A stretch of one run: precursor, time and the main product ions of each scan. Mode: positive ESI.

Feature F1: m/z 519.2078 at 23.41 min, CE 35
mz,intensity
220.9023,17
281.1658,23
321.2424,11
352.8862,7
375.2635,28
457.9265,13
493.4277,68
501.2629,100
502.2242,41

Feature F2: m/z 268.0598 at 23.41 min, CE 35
mz,intensity
97.0229,15
109.0324,5
137.0537,5
147.0156,7
149.1411,12
164.9693,10
196.0243,7
210.8616,6
212.1319,20
222.0812,15
223.1035,8
225.7788,8
226.9134,100
239.9128,19
244.9138,50
247.1541,19
249.7603,68

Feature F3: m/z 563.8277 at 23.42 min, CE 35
mz,intensity
348.3376,18
492.6877,25
503.5811,100
517.3751,58
518.0735,51
525.7659,37
526.9043,28
545.0198,27
545.8437,75
555.0417,40

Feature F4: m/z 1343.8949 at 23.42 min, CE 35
mz,intensity
797.9957,100

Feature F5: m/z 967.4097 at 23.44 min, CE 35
mz,intensity
433.0652,25
768.5974,100
878.8733,39
881.4974,58
948.3138,58

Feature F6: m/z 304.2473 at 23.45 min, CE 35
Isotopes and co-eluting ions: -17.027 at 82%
mz,intensity
258.8629,21
263.0581,19
280.8477,4
286.7265,100

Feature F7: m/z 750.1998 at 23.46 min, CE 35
mz,intensity
626.4050,24
653.3209,45
733.5486,28
735.0239,8
739.9385,100

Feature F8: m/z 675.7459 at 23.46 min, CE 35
mz,intensity
573.1790,14
623.4927,100
639.8932,47
657.9818,42
661.0521,67

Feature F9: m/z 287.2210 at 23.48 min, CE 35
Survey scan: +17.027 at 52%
mz,intensity
174.9103,4
177.0985,8
189.1278,10
190.1340,8
199.0442,27
215.1224,7
222.9625,12
224.9750,26
230.1371,7
231.0687,7
243.2565,8
245.8284,12
255.8553,5
259.2243,12
267.1232,9
269.1069,100
271.1214,7

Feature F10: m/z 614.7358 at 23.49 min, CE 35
mz,intensity
252.0276,82
570.6901,17
579.1741,100
591.6885,68

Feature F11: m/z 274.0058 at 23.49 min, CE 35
mz,intensity
137.0598,59
144.0801,11
174.9946,8
189.2335,94
217.1810,45
218.1528,40
228.0923,10
230.9056,20
232.8580,23
237.1649,18
255.0072,96
256.1556,100

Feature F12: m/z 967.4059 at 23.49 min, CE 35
mz,intensity
384.7228,24
496.3995,100
768.1714,19
911.6935,76
925.5432,11

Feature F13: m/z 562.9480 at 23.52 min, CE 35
mz,intensity
230.7638,41
371.2579,53
381.0681,75
407.6898,8
409.0532,13
475.0418,24
499.5110,19
501.0309,11
516.9691,31
521.6916,64
525.2676,63
538.9935,19
544.5641,100
545.7728,69
556.1716,63

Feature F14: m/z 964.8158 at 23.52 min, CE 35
mz,intensity
394.9748,100
654.4976,64
960.3376,18

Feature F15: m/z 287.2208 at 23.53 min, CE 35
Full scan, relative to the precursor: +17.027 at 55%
mz,intensity
106.8935,5
118.9494,8
129.0866,5
134.9777,15
174.9927,9
176.2160,8
185.0287,13
186.9349,5
203.1952,11
224.9445,8
227.2225,10
231.2043,4
241.1361,21
245.9275,13
269.1517,100

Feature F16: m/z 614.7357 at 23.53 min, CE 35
mz,intensity
343.0289,18
358.2282,12
506.6800,7
571.4483,4
578.3240,17
585.0012,18
592.7336,23
596.2526,100
597.1856,54

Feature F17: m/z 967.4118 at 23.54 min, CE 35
mz,intensity
925.7408,100
948.6365,14

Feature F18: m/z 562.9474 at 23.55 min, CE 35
mz,intensity
228.2871,14
380.3491,19
395.4393,18
430.6818,16
521.9813,59
526.2844,100
528.8199,55
544.1590,90
545.2886,44
553.9003,75

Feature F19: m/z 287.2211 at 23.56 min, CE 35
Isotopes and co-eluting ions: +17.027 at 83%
mz,intensity
143.1005,4
149.0589,5
175.0564,7
199.0937,37
203.9627,4
209.1032,7
213.0644,9
223.0116,7
225.1119,35
228.9908,11
241.1561,17
243.2442,8
243.8661,4
246.0348,27
246.8573,13
251.1524,15
269.1138,100
270.1954,22

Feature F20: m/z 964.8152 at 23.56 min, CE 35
mz,intensity
256.5223,100

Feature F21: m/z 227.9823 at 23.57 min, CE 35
mz,intensity
186.9731,100
210.0209,6

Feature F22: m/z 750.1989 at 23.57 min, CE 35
mz,intensity
524.4213,34
630.3565,45
644.2036,74
713.5911,100
728.6321,38
732.6065,37

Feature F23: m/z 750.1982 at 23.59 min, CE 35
mz,intensity
567.0678,60
628.3664,16
659.6649,17
703.9120,100

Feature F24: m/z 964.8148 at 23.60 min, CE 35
mz,intensity
280.9714,55
368.9989,51
448.4780,73
519.4719,60
810.7705,100
908.4753,96

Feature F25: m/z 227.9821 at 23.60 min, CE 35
mz,intensity
186.9116,100
210.1494,7

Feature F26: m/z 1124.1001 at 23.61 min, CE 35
mz,intensity
585.4751,62
853.4648,50
891.9001,100
991.9283,78
1086.8910,37

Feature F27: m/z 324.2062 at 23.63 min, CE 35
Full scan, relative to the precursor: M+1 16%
mz,intensity
268.1889,100

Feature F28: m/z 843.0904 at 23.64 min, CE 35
mz,intensity
238.3175,100
530.6721,29
804.6055,30

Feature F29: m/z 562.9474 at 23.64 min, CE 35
mz,intensity
517.1097,100
530.9042,31
544.4498,60
545.7529,45
554.4029,37

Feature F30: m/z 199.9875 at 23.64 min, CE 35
mz,intensity
84.0296,7
158.9554,100

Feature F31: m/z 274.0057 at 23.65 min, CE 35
mz,intensity
109.0290,7
147.9631,6
163.1380,44
167.1959,13
170.1561,10
171.1717,12
177.0746,14
188.9676,8
201.1912,19
201.8850,6
203.1257,67
208.2570,9
227.9282,23
232.8229,84
238.9449,22
255.2365,100
257.0377,24
257.9133,11

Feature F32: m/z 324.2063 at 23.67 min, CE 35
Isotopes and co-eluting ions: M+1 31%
mz,intensity
268.1185,100
279.0087,8

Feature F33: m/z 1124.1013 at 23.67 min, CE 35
mz,intensity
768.2258,38
779.5441,48
880.0869,34
891.4988,65
1079.7583,100
1084.8539,56
1106.4677,49
1124.1058,67

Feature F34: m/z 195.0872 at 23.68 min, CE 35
mz,intensity
138.0119,100

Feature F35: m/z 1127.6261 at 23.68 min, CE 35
mz,intensity
667.9154,71
901.7737,82
1109.2615,100

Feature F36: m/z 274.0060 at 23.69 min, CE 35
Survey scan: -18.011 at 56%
mz,intensity
107.1229,12
129.0849,8
163.9587,25
165.0007,15
166.8544,19
171.0261,18
173.1048,15
174.9993,11
183.8946,14
199.0618,9
200.2390,14
217.2213,18
228.1666,21
229.2036,32
231.9133,23
233.1042,26
243.0337,27
256.1451,100

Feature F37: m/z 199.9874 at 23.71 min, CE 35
mz,intensity
158.8987,100
182.0969,5

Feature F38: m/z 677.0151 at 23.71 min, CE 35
mz,intensity
277.2144,34
303.7913,95
380.0517,34
495.0852,99
548.7234,53
550.0013,69
607.3471,14
655.9581,51
659.0533,100

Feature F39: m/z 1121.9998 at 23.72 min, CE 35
mz,intensity
524.9495,8
655.3265,20
665.9149,16
778.0125,33
779.2511,5
790.1093,15
878.1600,30
879.0475,6
890.1127,43
891.2297,12
990.0427,100
991.1770,11
1050.2922,5
1101.8472,10

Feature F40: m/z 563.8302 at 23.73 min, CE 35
mz,intensity
297.1384,14
445.0064,31
522.1960,100
528.9346,19
549.4846,33

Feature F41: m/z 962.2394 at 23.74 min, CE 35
mz,intensity
502.1444,22
664.9396,53
796.3887,100
907.3948,96
943.6060,55
944.3903,100

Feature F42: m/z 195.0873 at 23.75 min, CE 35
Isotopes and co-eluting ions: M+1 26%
mz,intensity
137.9387,100
176.9819,5

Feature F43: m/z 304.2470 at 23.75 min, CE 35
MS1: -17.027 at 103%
mz,intensity
178.9305,6
198.8398,7
219.1154,8
226.7864,8
233.2033,8
258.8421,45
260.1758,7
262.7907,100
263.7329,32
267.9760,5
280.8261,22
281.9679,27
283.7750,60
287.2492,42

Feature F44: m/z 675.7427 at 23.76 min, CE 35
mz,intensity
230.8297,16
335.3231,23
527.1102,100
639.6754,55
657.9170,40

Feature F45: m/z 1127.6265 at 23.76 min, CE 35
mz,intensity
548.2427,100

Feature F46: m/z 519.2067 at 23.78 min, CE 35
mz,intensity
257.0569,7
280.9949,100
393.2124,40
415.1816,34
452.2311,59
489.5283,69
500.9891,17
501.9557,24
503.4135,31

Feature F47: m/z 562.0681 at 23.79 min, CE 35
mz,intensity
458.2546,22
516.0041,20
527.0223,11
533.0889,8
550.5660,26
557.6005,100

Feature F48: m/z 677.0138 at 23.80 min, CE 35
mz,intensity
579.0557,7
635.6140,70
640.8015,17
668.4724,100

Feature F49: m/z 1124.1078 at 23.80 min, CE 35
mz,intensity
780.0565,21
859.7052,7
992.5726,100
1060.5336,31

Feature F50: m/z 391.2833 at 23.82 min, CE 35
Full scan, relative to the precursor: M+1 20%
mz,intensity
148.9931,100
150.1182,58
166.9328,52
167.7918,12
175.0936,7
227.2226,12
260.9400,35
279.1517,59
280.0602,83
285.1597,5
346.4276,17
351.1854,19
355.9207,6
375.1756,5
382.9159,13

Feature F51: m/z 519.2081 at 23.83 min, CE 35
mz,intensity
271.1049,75
281.2341,20
373.0709,29
415.1954,75
458.8331,41
473.0667,61
478.6968,43
500.6971,100
501.5408,43
502.6097,57

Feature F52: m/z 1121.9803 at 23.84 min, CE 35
mz,intensity
520.4572,5
658.0769,6
665.9874,13
666.9124,19
765.7980,6
778.0652,23
857.9989,5
877.9285,43
878.9607,9
890.2343,42
891.3661,5
990.1705,100
991.0800,29
1110.1471,10

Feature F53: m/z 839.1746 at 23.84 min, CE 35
mz,intensity
690.4688,74
769.6548,43
797.7787,23
824.2856,68
832.2156,100

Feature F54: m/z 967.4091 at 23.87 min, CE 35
mz,intensity
403.7437,22
640.3546,60
826.6468,11
846.7514,21
910.4525,59
920.4267,30
932.7680,100
949.6680,85

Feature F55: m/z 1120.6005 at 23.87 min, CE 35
mz,intensity
778.5248,65
779.2660,31
878.3083,100
990.3616,41

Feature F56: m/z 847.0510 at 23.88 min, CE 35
mz,intensity
294.7335,39
760.8339,32
808.1432,100
810.7805,50
828.7925,12

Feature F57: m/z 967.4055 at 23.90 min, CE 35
mz,intensity
277.8143,48
508.1415,21
846.5165,100
875.8231,10
929.6483,25
930.3978,28
958.5559,43

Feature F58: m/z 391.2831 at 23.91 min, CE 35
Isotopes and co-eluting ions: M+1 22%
mz,intensity
148.9760,67
150.0115,48
166.9577,65
219.2650,4
259.0723,9
260.1292,13
279.0831,100
280.0456,48
289.1874,13
303.8792,11
351.0141,5
375.2183,10

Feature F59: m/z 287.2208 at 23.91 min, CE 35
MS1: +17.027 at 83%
mz,intensity
125.0605,7
148.9937,27
175.0527,13
199.0956,43
200.9702,6
212.7769,19
222.8486,23
225.0423,28
229.0849,17
231.1099,25
241.9633,8
246.0946,22
255.3205,8
259.2683,58
269.1011,100
270.1508,14
271.1454,9
272.2440,8

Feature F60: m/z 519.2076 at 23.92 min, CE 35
mz,intensity
148.9113,32
414.9789,23
457.4326,23
472.8570,17
476.6743,58
479.1821,7
482.7168,63
500.9034,12
503.0859,100

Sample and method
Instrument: LTQ-FT (Thermo Fisher Scientific)
Sample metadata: a blank or control run
Study: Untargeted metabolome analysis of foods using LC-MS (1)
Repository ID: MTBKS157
